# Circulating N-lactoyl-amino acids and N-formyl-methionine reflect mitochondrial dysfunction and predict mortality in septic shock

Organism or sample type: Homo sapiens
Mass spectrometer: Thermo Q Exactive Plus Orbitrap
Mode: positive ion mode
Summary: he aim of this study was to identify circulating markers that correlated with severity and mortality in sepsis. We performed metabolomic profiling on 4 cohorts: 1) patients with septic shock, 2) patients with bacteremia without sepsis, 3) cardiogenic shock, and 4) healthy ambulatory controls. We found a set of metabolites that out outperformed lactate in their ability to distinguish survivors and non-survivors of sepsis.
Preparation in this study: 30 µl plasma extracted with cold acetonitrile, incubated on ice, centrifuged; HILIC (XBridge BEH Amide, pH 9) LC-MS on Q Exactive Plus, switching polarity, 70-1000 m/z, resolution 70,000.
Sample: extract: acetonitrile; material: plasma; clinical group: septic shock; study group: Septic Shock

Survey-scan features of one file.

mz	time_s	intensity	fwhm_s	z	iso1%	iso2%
650.995	353	5.3e5	16	-	-	-
289.017	353	2.9e5	6	-	-	-
838.963	353	2.8e5	16	-	-	-
617.029	353	1.8e5	6	-	-	-
461.011	354	1.2e6	6	-	-	-
152.032	354	1.1e6	6	-	-	-
625.016	354	1.1e6	6	-	-	-
765.062	354	1.1e6	6	-	-	-
84.044	354	1.0e6	6	-	-	-
207.014	354	9.3e5	6	-	-	-
570.013	354	7.5e5	6	-	-	-
371.020	354	7.3e5	6	-	-	-
529.010	354	7.3e5	6	-	-	-
847.065	354	7.0e5	6	-	-	-
789.022	354	6.6e5	5	-	-	-
105.004	354	6.5e5	6	-	-	-
663.996	354	6.3e5	6	-	-	-
622.996	354	5.2e5	5	-	-	-
459.031	354	5.2e5	8	-	-	-
871.027	354	5.2e5	5	-	-	-
693.016	354	4.9e5	6	-	-	-
605.100	354	4.5e5	5	-	-	-
499.989	354	3.8e5	6	-	-	-
603.035	354	3.4e5	5	-	-	-
552.972	354	3.4e5	7	-	-	-
187.024	354	3.3e5	10	-	-	-
354.009	354	2.8e5	10	-	-	-
128.946	354	2.8e5	21	-	-	-
611.013	355	8.3e5	6	-	-	-
540.992	355	8.0e5	5	-	-	-
581.993	355	6.6e5	5	-	-	-
104.980	355	5.5e5	11	-	-	-
377.029	355	5.5e5	5	-	-	-
268.948	355	4.5e5	30	-	-	-
488.009	355	3.4e5	5	-	-	-
747.000	355	2.9e5	10	-	-	-
269.052	355	2.8e5	15	-	-	-
104.977	355	2.6e5	7	-	-	-
96.329	355	1.7e5	13	-	-	-
282.044	357	1.2e6	7	-	-	-
809.941	357	6.0e5	15	-	-	-
446.049	357	5.0e5	9	-	-	-
528.053	357	4.0e5	7	-	-	-
592.954	357	3.4e5	30	-	-	-
745.624	357	2.5e5	31	-	-	-
88.076	357	2.1e5	16	-	-	-
399.033	358	1.1e6	5	-	-	-
364.047	358	8.4e5	6	-	-	-
314.020	358	8.3e5	7	-	-	-
104.999	358	6.5e5	20	-	-	-
268.971	358	5.7e5	15	-	-	-
232.017	358	5.2e5	7	-	-	-
186.979	358	3.9e5	10	-	-	-
110.071	358	3.7e5	6	-	-	-
187.081	358	3.5e5	29	-	-	-
186.911	358	3.3e5	6	-	-	-
610.055	358	3.2e5	9	-	-	-
478.026	358	2.7e5	6	-	-	-
109.060	359	1.2e6	7	-	-	-
481.036	359	9.3e5	6	-	-	-
104.957	359	7.3e5	6	-	-	-
105.029	359	7.0e5	15	-	-	-
563.039	359	6.6e5	7	-	-	-
340.991	359	6.6e5	6	-	-	-
257.009	359	5.8e5	7	-	-	-
422.994	359	4.7e5	6	-	-	-
587.001	359	3.8e5	6	-	-	-
396.023	359	3.2e5	5	-	-	-
645.041	359	3.1e5	6	-	-	-
212.972	359	3.1e5	29	-	-	-
669.003	359	2.9e5	5	-	-	-
560.029	359	2.8e5	5	-	-	-
308.990	359	2.0e5	16	-	-	-
152.020	359	2.0e5	6	-	-	-
498.955	359	1.5e5	10	-	-	-
259.028	360	6.1e5	7	-	-	-
423.033	360	3.8e5	5	-	-	-
505.037	360	2.6e5	7	-	-	-
104.998	361	1.2e6	23	-	-	-
362.095	361	8.7e5	5	-	-	-
155.043	361	7.6e5	7	-	-	-
133.061	361	5.5e5	7	-	-	-
281.009	361	2.0e5	6	-	-	-
258.988	361	1.7e5	6	-	-	-
250.102	362	9.1e5	6	-	-	-
697.915	362	9.0e5	21	-	-	-
469.448	362	5.5e5	10	-	-	-
341.031	362	5.3e5	8	-	-	-
75.444	362	4.2e5	6	-	-	-
109.026	362	3.7e5	5	-	-	-
706.933	362	3.2e5	26	-	-	-
938.864	362	2.0e5	6	-	-	-
123.003	362	1.6e5	7	-	-	-
261.046	363	1.1e6	5	-	-	-
239.064	363	1.1e6	5	-	-	-
128.948	363	1.1e6	5	-	-	-
668.894	363	1.0e6	17	-	-	-
217.082	363	1.0e6	5	-	-	-
87.977	363	9.1e5	34	-	-	-
738.916	363	8.7e5	22	2	46	-
104.980	363	7.1e5	9	-	-	-
861.921	363	5.7e5	20	-	-	-
269.145	363	4.2e5	13	-	-	-
996.906	363	3.1e5	9	-	-	-
106.971	363	3.0e5	30	-	-	-
128.937	363	2.5e5	16	-	-	-
199.990	363	1.5e5	6	-	-	-
492.907	365	1.1e6	16	-	-	-
574.911	365	9.2e5	10	-	-	-
438.916	365	7.6e5	16	-	-	-
520.919	365	7.5e5	18	-	-	-
967.885	365	3.6e5	5	-	-	-
780.419	365	3.1e5	14	-	-	-
684.925	365	3.0e5	28	-	-	-
105.008	365	3.0e5	16	-	-	-
296.918	365	2.6e5	10	-	-	-
751.399	365	2.3e5	13	2	62	-
766.928	365	1.7e5	17	-	-	-
71.657	365	1.6e5	10	-	-	-
615.912	366	1.1e6	21	-	-	-
378.062	366	1.0e6	7	-	-	-
750.897	366	9.9e5	16	1	14	-
192.024	366	9.9e5	6	-	-	-
214.006	366	9.0e5	5	-	-	-
586.891	366	8.1e5	20	-	-	-
296.060	366	7.6e5	7	-	-	-
646.912	366	6.3e5	16	-	-	-
384.072	366	5.5e5	5	-	-	-
602.922	366	5.5e5	20	-	-	-
460.924	366	5.4e5	17	-	-	-
302.070	366	5.0e5	5	-	-	-
563.431	366	4.5e5	28	-	-	-
460.065	366	3.9e5	9	-	-	-
624.071	366	3.5e5	5	-	-	-
542.068	366	3.4e5	6	-	-	-
400.903	366	2.7e5	15	-	-	-
926.883	366	2.5e5	10	-	-	-
457.467	366	2.5e5	18	-	-	-
630.081	366	2.4e5	5	-	-	-
639.874	366	1.8e5	8	-	-	-
264.118	367	1.3e6	6	-	-	-
182.115	367	1.2e6	6	-	-	-
849.940	367	1.2e6	21	-	-	-
533.909	367	9.5e5	16	-	-	-
820.920	367	9.4e5	15	-	-	-
932.446	367	4.8e5	8	-	-	-
78.106	367	4.1e5	5	-	-	-
862.422	367	4.1e5	20	-	-	-
873.902	367	4.1e5	15	-	-	-
278.944	367	3.5e5	30	-	-	-
885.882	367	3.3e5	10	-	-	-
186.966	367	3.3e5	31	-	-	-
821.420	367	3.2e5	24	-	-	-
680.875	367	2.4e5	8	-	-	-
652.919	367	1.8e5	10	-	-	-
138.013	367	1.7e5	13	-	-	-
874.402	367	1.4e5	6	-	-	-
633.454	368	9.8e5	21	-	-	-
674.456	368	9.0e5	25	-	-	-
592.452	368	8.0e5	26	-	-	-
104.957	368	6.7e5	11	-	-	-
105.004	368	5.7e5	9	-	-	-
105.000	368	4.2e5	11	-	-	-
269.047	368	4.1e5	10	-	-	-
551.952	368	3.5e5	26	-	-	-
187.024	368	2.9e5	16	-	-	-
879.965	368	1.9e5	16	-	-	-
186.975	368	1.6e5	11	-	-	-
960.964	369	8.8e5	9	-	-	-
75.444	369	7.2e5	6	-	-	-
809.440	369	5.2e5	15	-	-	-
868.958	369	3.4e5	11	-	-	-
955.903	369	3.2e5	17	-	-	-
616.978	369	2.9e5	5	-	-	-
870.938	369	2.6e5	13	-	-	-
575.412	369	2.3e5	15	-	-	-
128.949	370	8.8e5	12	-	-	-
105.029	370	7.6e5	10	-	-	-
172.980	370	7.0e5	31	-	-	-
937.003	370	6.7e5	7	-	-	-
867.482	370	5.4e5	7	-	-	-
187.082	370	3.6e5	12	-	-	-
434.984	370	3.6e5	29	-	-	-
638.514	370	3.2e5	6	-	-	-
399.927	370	2.9e5	21	-	-	-
788.935	370	2.6e5	16	-	-	-
646.937	370	2.6e5	13	-	-	-
476.962	370	2.2e5	18	-	-	-
459.948	370	2.1e5	20	-	-	-
773.499	371	8.6e5	8	-	-	-
715.457	371	8.0e5	21	-	-	-
756.459	371	7.8e5	11	2	46	-
797.459	371	7.2e5	9	-	-	-
902.922	371	6.6e5	15	2	73	-
920.463	371	4.3e5	28	2	80	-
978.005	371	4.2e5	7	-	-	-
481.916	371	3.3e5	13	-	-	-
884.523	371	3.1e5	6	-	-	-
93.667	371	2.3e5	6	-	-	-
710.960	371	2.2e5	6	-	-	-
600.968	371	1.4e5	6	-	-	-
802.018	373	1.3e6	6	-	-	-
919.963	373	1.3e6	9	1	28	-
720.015	373	1.2e6	5	-	-	-
270.977	373	1.2e6	32	-	-	-
907.983	373	1.1e6	9	-	-	-
510.449	373	1.1e6	18	-	-	-
660.964	373	1.1e6	15	-	-	-
972.945	373	1.0e6	26	1	23	-
551.451	373	1.0e6	14	-	-	-
732.497	373	9.9e5	9	2	59	-
785.479	373	9.8e5	9	-	-	-
228.022	373	9.7e5	16	-	-	-
418.989	373	9.6e5	14	-	-	-
826.481	373	7.8e5	8	-	-	-
931.943	373	7.2e5	21	-	-	-
814.500	373	7.1e5	9	-	-	-
78.107	373	6.5e5	7	-	-	-
884.021	373	6.2e5	6	-	-	-
742.967	373	6.1e5	28	-	-	-
84.556	373	5.7e5	6	-	-	-
950.961	373	5.6e5	14	-	-	-
943.924	373	5.2e5	20	-	-	-
575.976	373	4.9e5	8	-	-	-
802.519	373	4.6e5	7	-	-	-
768.439	373	4.5e5	22	-	-	-
961.467	373	4.4e5	14	-	-	-
87.218	373	4.2e5	8	-	-	-
966.023	373	4.0e5	6	-	-	-
843.520	373	3.4e5	7	-	-	-
587.956	373	3.3e5	7	-	-	-
518.015	373	3.2e5	8	-	-	-
600.017	373	3.1e5	5	-	-	-
269.987	373	3.0e5	29	-	-	-
481.428	373	3.0e5	13	-	-	-
87.749	373	2.8e5	30	-	-	-
108.249	373	2.4e5	30	-	-	-
780.920	373	2.1e5	8	-	-	-
72.220	373	1.9e5	5	-	-	-
266.923	373	1.8e5	7	-	-	-
204.968	373	1.6e5	8	-	-	-
518.966	374	1.3e6	16	-	-	-
832.900	374	1.1e6	20	-	-	-
656.913	374	9.7e5	7	-	-	-
786.954	374	9.7e5	29	-	-	-
104.956	374	7.6e5	6	-	-	-
645.435	374	7.4e5	23	2	108	-
439.926	374	6.6e5	7	-	-	-
727.437	374	6.3e5	16	2	115	-
187.008	374	6.1e5	13	-	-	-
850.441	374	5.7e5	13	-	-	-
728.915	374	5.7e5	21	-	-	-
686.435	374	5.3e5	18	-	-	-
624.930	374	5.0e5	17	-	-	-
542.927	374	4.7e5	17	-	-	-
791.898	374	4.5e5	21	-	-	-
810.916	374	4.0e5	18	-	-	-
427.945	374	3.8e5	10	-	-	-
984.926	374	3.7e5	25	-	-	-
616.414	374	3.1e5	16	-	-	-
555.000	374	2.8e5	31	-	-	-
169.980	374	2.8e5	26	-	-	-
598.990	374	2.7e5	15	-	-	-
105.065	374	1.8e5	22	-	-	-
89.880	374	1.7e5	7	-	-	-
800.950	374	1.4e5	9	-	-	-
128.957	375	1.1e6	29	-	-	-
504.888	375	8.3e5	5	-	-	-
294.938	375	5.8e5	28	-	-	-
627.892	375	5.8e5	7	-	-	-
709.895	375	5.3e5	7	-	-	-
378.921	375	5.2e5	7	-	-	-
545.889	375	5.1e5	5	-	-	-
482.906	375	4.6e5	5	-	-	-
105.007	375	4.3e5	30	-	-	-
333.956	375	4.2e5	23	-	-	-
451.906	375	3.9e5	16	-	-	-
564.909	375	3.5e5	9	-	-	-
774.858	375	3.3e5	7	-	-	-
128.904	375	2.3e5	31	-	-	-
272.957	375	2.2e5	16	-	-	-
318.900	376	9.2e5	6	-	-	-
422.885	376	7.9e5	6	-	-	-
356.913	376	6.9e5	5	-	-	-
340.882	376	6.6e5	5	-	-	-
296.918	376	6.4e5	5	-	-	-
446.846	376	5.8e5	3	-	-	-
208.939	376	2.8e5	5	-	-	-
380.900	376	2.6e5	3	-	-	-
212.936	376	1.7e5	5	-	-	-
146.926	376	1.4e5	7	-	-	-
286.101	377	1.1e6	3	-	-	-
195.110	377	7.9e5	3	-	-	-
285.056	377	7.9e5	5	-	-	-
140.068	377	7.6e5	5	-	-	-
219.027	377	5.6e5	3	-	-	-
371.000	377	2.2e5	7	-	-	-
156.102	377	7.0e4	11	-	-	-
335.125	377	6.5e4	11	-	-	-
173.129	378	1.2e6	6	1	8	-
561.077	378	6.6e5	5	-	-	-
503.009	378	2.9e5	7	1	22	-
545.019	378	2.4e5	3	-	-	-
645.058	378	2.3e5	5	-	-	-
570.960	378	1.9e5	8	-	-	-
592.941	378	1.9e5	3	-	-	-
568.981	378	1.8e5	7	-	-	-
654.941	378	1.5e5	3	-	-	-
290.160	378	1.3e5	6	-	-	-
526.970	378	1.3e5	8	-	-	-
179.056	378	1.1e5	8	-	-	-
113.071	378	8.3e4	24	-	-	-
546.998	378	8.1e4	6	-	-	-
372.995	378	7.7e4	6	-	-	-
276.144	378	7.2e4	9	-	-	-
360.150	378	7.0e4	8	-	-	-
143.154	378	5.3e4	13	-	-	-
198.085	380	1.2e6	8	-	-	-
695.073	380	1.1e6	5	1	50	35
539.095	380	9.5e5	5	1	28	-
443.014	380	9.4e5	6	1	27	14
464.996	380	7.9e5	7	-	-	-
463.016	380	6.0e5	6	1	23	13
176.103	380	5.9e5	6	-	-	-
486.977	380	5.8e5	7	1	21	19
717.055	380	5.6e5	5	1	66	31
441.034	380	5.2e5	5	-	-	-
353.023	380	5.2e5	5	-	-	-
217.155	380	4.6e5	7	-	-	-
739.036	380	4.6e5	5	1	53	34
171.090	380	2.8e5	13	-	-	-
151.048	380	2.4e5	7	-	-	-
148.060	380	2.1e5	9	-	-	-
126.103	380	2.0e5	13	-	-	-
548.978	380	1.8e5	8	-	-	-
152.032	380	1.7e5	6	-	-	-
96.068	380	1.6e5	13	-	-	-
78.765	380	1.4e5	5	-	-	-
109.076	380	1.3e5	14	-	-	-
367.991	380	1.2e5	7	-	-	-
396.987	380	1.2e5	6	-	-	-
288.087	380	1.2e5	13	-	-	-
823.019	380	1.1e5	5	-	-	-
197.053	380	1.0e5	5	-	-	-
148.097	380	1.0e5	22	-	-	-
320.182	380	9.8e4	5	-	-	-
229.050	380	9.6e4	5	-	-	-
324.150	380	9.0e4	7	-	-	-
263.088	380	8.4e4	7	-	-	-
271.078	380	8.0e4	9	-	-	-
247.004	380	7.7e4	5	-	-	-
360.127	380	6.1e4	13	-	-	-
199.181	380	5.8e4	22	-	-	-
310.101	380	5.6e4	6	-	-	-
329.005	380	5.5e4	22	-	-	-
159.113	381	5.3e5	8	-	-	-
159.076	381	4.4e5	7	-	-	-
155.043	381	3.8e5	6	-	-	-
375.005	381	3.4e5	5	-	-	-
367.121	381	3.0e5	6	-	-	-
165.051	381	2.7e5	8	-	-	-
83.060	381	2.5e5	17	-	-	-
288.119	381	2.3e5	7	-	-	-
109.060	381	1.9e5	23	-	-	-
271.090	381	1.6e5	6	-	-	-
133.061	381	1.4e5	22	-	-	-
263.056	381	1.4e5	6	-	-	-
285.069	381	1.4e5	6	-	-	-
222.079	381	1.2e5	6	-	-	-
261.077	381	1.0e5	6	-	-	-
259.061	381	1.0e5	6	-	-	-
214.032	381	8.7e4	6	-	-	-
217.118	381	8.1e4	8	-	-	-
330.098	381	7.2e4	6	-	-	-
376.142	382	8.7e5	5	-	-	-
95.060	382	2.0e5	16	-	-	-
379.150	382	1.4e5	4	-	-	-
185.032	382	1.3e5	13	-	-	-
386.124	382	1.1e5	12	-	-	-
289.072	382	9.7e4	8	-	-	-
209.073	382	7.8e4	6	-	-	-
501.199	382	7.1e4	12	-	-	-
375.139	382	5.5e4	10	-	-	-
170.102	382	5.5e4	12	-	-	-
359.124	383	2.5e5	14	-	-	-
263.124	383	1.7e5	8	-	-	-
430.161	383	1.5e5	13	-	-	-
170.099	383	1.2e5	13	-	-	-
81.045	383	1.1e5	22	-	-	-
264.090	383	1.1e5	10	-	-	-
447.107	383	9.9e4	8	-	-	-
176.067	383	9.9e4	11	-	-	-
93.045	383	9.1e4	13	-	-	-
201.044	383	6.9e4	23	-	-	-
130.086	383	6.2e4	19	-	-	-
162.113	384	5.5e5	24	1	8	-
102.091	384	5.4e5	21	-	-	-
129.139	384	5.4e5	10	1	8	-
180.898	384	2.6e5	4	-	-	-
340.882	384	2.6e5	8	-	-	-
